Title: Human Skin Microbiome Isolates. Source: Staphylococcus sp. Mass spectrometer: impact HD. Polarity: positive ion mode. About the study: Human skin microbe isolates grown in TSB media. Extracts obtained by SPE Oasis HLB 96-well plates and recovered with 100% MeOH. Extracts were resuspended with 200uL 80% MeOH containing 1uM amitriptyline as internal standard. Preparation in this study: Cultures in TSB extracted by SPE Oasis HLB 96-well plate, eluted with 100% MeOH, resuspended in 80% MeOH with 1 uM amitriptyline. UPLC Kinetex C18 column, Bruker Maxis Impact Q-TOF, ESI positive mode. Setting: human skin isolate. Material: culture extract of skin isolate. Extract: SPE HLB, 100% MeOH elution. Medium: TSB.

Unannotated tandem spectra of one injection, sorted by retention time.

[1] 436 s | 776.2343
mass/charge,Int.
355.061,100.0
299.050,51.6
359.019,50.1
223.045,38.0
371.091,34.8
356.062,29.0
429.081,22.0
357.060,20.8
284.997,16.0
301.049,15.4
430.082,15.2
372.093,13.8
225.028,12.6
341.004,12.3
194.983,12.0
358.056,11.6
297.069,11.1
360.022,10.9
281.039,10.5
300.051,10.4
445.112,8.2
373.085,8.0
266.983,7.3
431.078,7.0
167.033,6.9
226.025,6.2
286.001,6.1
149.022,6.1
239.078,5.7
361.018,5.5
437.185,5.3
374.087,4.7
415.032,4.6
224.045,4.2
344.970,4.2
579.530,4.2

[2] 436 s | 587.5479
mass/charge,Int.
587.548,100.0
558.017,9.9
437.186,5.4
233.133,3.3
184.869,2.9
585.447,2.9
559.016,2.3
438.189,2.2

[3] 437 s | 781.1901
mass/charge,Int.
781.189,100.0
355.062,12.4
357.060,11.6
299.052,9.5
356.062,8.1
360.021,6.8
223.049,5.9
225.028,5.0
300.048,4.8
361.020,4.3
284.997,4.0
371.092,3.8
431.078,3.6
359.021,3.5
149.020,3.5
301.046,3.4
373.090,3.2
286.995,3.1
372.088,2.5
267.989,2.5
266.983,2.5
430.080,2.4
226.031,2.1
429.084,2.0
281.039,1.9
282.043,1.9
297.071,1.6
285.995,1.5
283.039,1.4
362.016,1.3
375.070,1.3
224.043,1.2
448.119,1.2
302.041,1.2
374.098,1.2
433.075,1.2

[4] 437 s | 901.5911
mass/charge,Int.
901.592,100.0
645.343,4.0
659.359,2.8
646.349,1.7
631.325,1.6
660.358,1.3
674.375,1.3
140.045,1.2
673.384,1.0
299.250,0.9
145.021,0.9
313.267,0.9
286.231,0.8
314.264,0.8
285.236,0.8

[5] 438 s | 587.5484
mass/charge,Int.
587.548,100.0
437.186,4.8
558.018,3.6
585.482,3.0
438.191,2.4

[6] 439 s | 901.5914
mass/charge,Int.
901.591,100.0
645.348,5.8
659.361,3.0
631.330,2.3
646.353,1.9
313.257,0.9
673.380,0.9
300.250,0.7
660.362,0.7
299.245,0.6
405.124,0.6
674.379,0.6
538.489,0.5

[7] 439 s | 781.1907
mass/charge,Int.
781.192,100.0
356.062,16.0
300.046,11.7
357.061,8.6
431.080,7.8
286.002,6.4
373.091,6.1
359.023,5.6
225.039,5.4
301.051,5.2
299.047,5.0
284.997,5.0
355.061,4.1
551.328,4.0

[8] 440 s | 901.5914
mass/charge,Int.
901.591,100.0
645.346,5.6
631.333,2.5
659.359,2.3
299.246,1.2
646.349,1.2
660.365,1.0
313.263,0.9
538.485,0.8
673.383,0.8
314.264,0.6
365.095,0.5

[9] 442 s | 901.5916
mass/charge,Int.
901.591,100.0
645.346,5.8
659.362,3.0
646.352,1.7
631.327,1.7
660.363,1.7
299.245,1.3
313.261,0.8
347.083,0.7
300.253,0.7
647.361,0.7

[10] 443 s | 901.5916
mass/charge,Int.
901.591,100.0
645.348,6.3
659.362,3.6
646.349,3.4
631.337,1.2
299.247,1.0
660.364,0.9
314.268,0.7
538.493,0.7
347.090,0.6
313.262,0.6
617.312,0.5

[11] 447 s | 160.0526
mass/charge,Int.
130.039,100.0
160.052,32.5
143.048,25.0
115.027,21.4
132.053,18.7
117.031,13.5
144.051,9.9
131.042,9.1
116.021,5.5

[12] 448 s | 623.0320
mass/charge,Int.
540.004,100.0
623.032,89.4
477.985,34.0
558.015,29.9
475.989,23.1
393.963,22.9
455.983,15.7
413.970,14.5
415.967,11.9
541.007,11.7
331.944,9.7
351.952,8.4
289.930,8.1
457.979,6.3
395.960,4.9
291.925,4.6
269.924,4.6
290.915,4.5
353.946,4.2
352.936,4.1

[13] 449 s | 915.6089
mass/charge,Int.
915.607,100.0
645.347,5.3
673.382,3.4
646.346,1.9
299.243,1.3
674.377,1.2
301.253,1.1
145.030,0.7

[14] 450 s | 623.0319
mass/charge,Int.
540.003,100.0
623.032,85.2
477.985,40.5
558.014,35.5
475.990,23.8
393.963,22.1
455.982,20.6
413.970,13.1
331.944,13.0
415.967,12.1
351.950,8.5
541.007,8.2
457.977,8.1
289.931,6.5
395.961,6.2
287.935,5.1
125.964,4.5
353.946,4.4
333.940,4.1
290.916,4.1
373.954,3.9
352.934,3.8
349.953,3.8
559.017,3.7

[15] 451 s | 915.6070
mass/charge,Int.
915.607,100.0
645.346,6.5
673.376,2.6
646.350,1.7
674.387,0.9
299.245,0.9
327.275,0.8
328.281,0.7
552.501,0.6
647.354,0.6

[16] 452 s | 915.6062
mass/charge,Int.
915.607,100.0
645.346,5.7
673.377,2.8
646.352,1.5
327.278,1.5
299.242,1.2
647.347,0.9
674.390,0.8
328.283,0.8
552.501,0.7
300.254,0.7

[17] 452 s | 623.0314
mass/charge,Int.
540.004,100.0
623.032,99.4
477.985,46.3
558.015,30.9
393.963,24.2
475.990,23.1
455.985,22.1
413.972,15.2
415.966,15.2
331.944,14.0
351.951,10.4
541.006,7.3
289.930,6.5
457.981,5.5
478.982,5.4
287.936,5.2
333.939,5.0
269.925,4.7
373.956,4.5

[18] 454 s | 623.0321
mass/charge,Int.
540.004,100.0
623.031,96.5
558.014,32.2
477.985,31.7
475.989,21.7
393.964,20.0
455.982,16.6
415.966,13.6
331.943,13.0
413.971,12.1
541.006,9.7
351.951,8.3
457.977,5.8
289.930,5.1
329.948,4.6
353.948,4.5

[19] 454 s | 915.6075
mass/charge,Int.
915.606,100.0
645.348,5.1
673.375,3.8
646.346,2.2
631.333,1.2
674.383,0.9
300.246,0.8
327.279,0.8
659.364,0.6
855.196,0.6
687.393,0.6
405.130,0.6
553.506,0.5
196.975,0.5

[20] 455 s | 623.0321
mass/charge,Int.
540.003,100.0
623.032,93.2
477.985,39.7
558.015,33.5
393.964,22.8
455.981,21.1
475.989,19.6
413.970,15.7
415.965,13.6
331.943,11.9
541.006,10.2
351.951,8.7
289.931,6.6
457.976,6.2
373.955,5.2
291.926,4.8
269.922,4.7
478.984,4.3
329.949,4.2

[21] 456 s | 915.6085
mass/charge,Int.
915.605,100.0
645.350,4.0
673.375,2.2
646.348,2.0
674.384,1.8
631.330,1.3
742.520,1.1
552.510,1.1
743.525,0.8
856.200,0.8
855.193,0.7
687.388,0.7
327.274,0.6
647.362,0.5
328.280,0.5

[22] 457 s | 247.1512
mass/charge,Int.
124.060,100.0
148.063,17.8
165.091,12.8
120.055,6.2
107.032,4.2
83.027,3.5
125.062,3.1
206.123,2.6
189.095,1.8
149.070,1.8
98.028,1.8
166.093,1.5
65.999,1.4
245.116,1.4

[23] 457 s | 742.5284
mass/charge,Int.
283.251,100.0
742.529,41.7
311.283,33.6
340.312,30.9
255.217,25.0
284.253,19.4
312.281,14.3
380.306,10.6
341.317,7.8
368.347,7.0
618.544,4.7
256.218,4.4
369.344,3.0
313.288,2.5
285.258,2.2
619.555,1.8
620.537,1.6
408.334,1.6
194.981,1.3
740.355,1.3

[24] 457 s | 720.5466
mass/charge,Int.
283.251,100.0
497.276,31.1
311.283,30.3
255.217,30.1
284.254,18.8
720.545,10.8
498.276,9.7
256.219,8.5
312.284,5.5
717.428,4.7
718.421,3.8
190.882,2.8
194.982,2.8
499.285,2.7
285.250,2.6
640.591,2.4
193.139,2.4
717.506,2.3
200.039,2.1
483.309,1.9
269.233,1.7
441.207,1.6
482.305,1.6
717.587,1.6

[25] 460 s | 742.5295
mass/charge,Int.
283.250,100.0
742.528,53.1
340.313,41.5
255.217,32.0
311.284,23.6
312.281,17.2
368.343,15.1
284.254,14.7
618.541,8.0
380.306,7.7
341.313,4.8
313.282,4.6
352.274,3.9
619.545,3.7
256.225,3.4
369.350,3.0
309.265,2.9
342.321,2.3
408.342,1.9
221.103,1.8

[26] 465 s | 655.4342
mass/charge,Int.
655.435,100.0
460.291,94.9
461.294,35.2
445.267,29.3
283.252,7.6
446.274,6.0
462.299,5.1
311.282,5.1
228.133,4.8
478.298,3.2
255.122,3.1
443.280,2.5
418.238,2.5
417.223,2.3
284.260,2.2
256.133,1.8

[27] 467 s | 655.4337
mass/charge,Int.
460.290,100.0
655.434,95.1
461.295,38.8
445.265,23.8
283.251,8.4
446.268,7.8
443.288,5.3
297.267,4.9
255.118,4.2
462.298,4.0
311.284,3.3
417.243,3.0
653.557,2.7
273.127,2.4

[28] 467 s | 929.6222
mass/charge,Int.
929.624,100.0
645.342,4.7
687.404,2.0
646.364,2.0
659.363,1.9
313.260,1.6

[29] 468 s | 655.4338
mass/charge,Int.
655.434,100.0
460.291,90.8
461.293,26.3
445.267,24.6
283.249,6.3
446.271,5.2
478.303,5.1
269.236,4.9
462.295,4.9
443.285,4.3
297.264,4.1
311.281,3.8
255.119,2.9
123.014,2.8
653.284,2.4
444.285,2.3
417.233,2.2
447.268,2.1

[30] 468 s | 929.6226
mass/charge,Int.
929.622,100.0
645.347,6.5
646.350,2.8
687.393,2.1
341.297,1.4
566.516,1.1

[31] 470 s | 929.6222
mass/charge,Int.
929.623,100.0
645.350,6.3
687.397,2.1
299.250,1.8
646.348,1.8
300.249,1.7
342.302,1.1

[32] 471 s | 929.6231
mass/charge,Int.
929.622,100.0
645.349,4.7
687.383,2.8
646.350,2.0
659.360,1.7
647.349,1.3
688.401,1.3

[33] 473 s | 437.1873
mass/charge,Int.
437.187,100.0
435.265,7.3
134.982,6.7
184.865,6.0
267.100,6.0
80.918,5.2

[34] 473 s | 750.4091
mass/charge,Int.
709.381,100.0
711.382,57.3
710.388,44.2
712.385,25.7
713.385,3.9
750.401,3.0
693.351,2.3

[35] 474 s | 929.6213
mass/charge,Int.
929.622,100.0
645.341,5.9
646.350,3.7
226.934,3.5
687.396,3.1
300.251,2.9
355.057,2.7

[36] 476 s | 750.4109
mass/charge,Int.
709.383,100.0
710.386,53.7
711.385,52.0
712.381,21.2
713.387,3.7
750.407,3.0
311.283,3.0
284.253,2.3
714.386,2.3
437.180,2.2
283.252,2.2
710.310,1.6
216.903,1.5

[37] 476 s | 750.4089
mass/charge,Int.
709.382,100.0
711.382,52.6
710.386,51.2
712.384,22.7
713.386,5.7
283.252,5.6
311.281,5.6
693.349,2.1
695.352,2.0
196.971,1.8
653.314,1.6
284.250,1.6
748.572,1.5
711.485,1.4

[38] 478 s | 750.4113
mass/charge,Int.
709.382,100.0
711.381,63.0
710.385,50.7
311.284,37.1
283.250,30.6
712.382,22.3
748.573,10.9
284.255,7.2
312.284,6.4
713.396,5.3
693.352,2.6
750.407,2.3
711.319,2.1
158.939,1.9
694.356,1.8
668.611,1.7

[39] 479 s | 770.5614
mass/charge,Int.
283.251,100.0
311.283,99.3
770.560,80.6
340.311,49.5
368.344,42.2
312.288,32.8
284.254,22.2
369.348,11.9
341.320,11.5
380.305,11.2
767.159,10.5
408.336,7.2
768.151,6.6
285.259,6.1
313.291,6.1
646.577,5.8
647.582,4.7
767.363,3.7
370.348,3.7
381.303,3.6
194.985,3.4
409.340,2.9
437.182,2.7

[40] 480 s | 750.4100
mass/charge,Int.
709.382,100.0
283.250,74.3
311.283,64.9
710.386,46.9
711.384,41.7
712.383,16.1
748.576,13.6
312.285,13.3
284.254,11.8
713.392,5.5
313.290,3.3
693.350,3.1
216.906,3.0
158.940,2.7
200.037,2.5
750.408,2.4
747.502,2.2
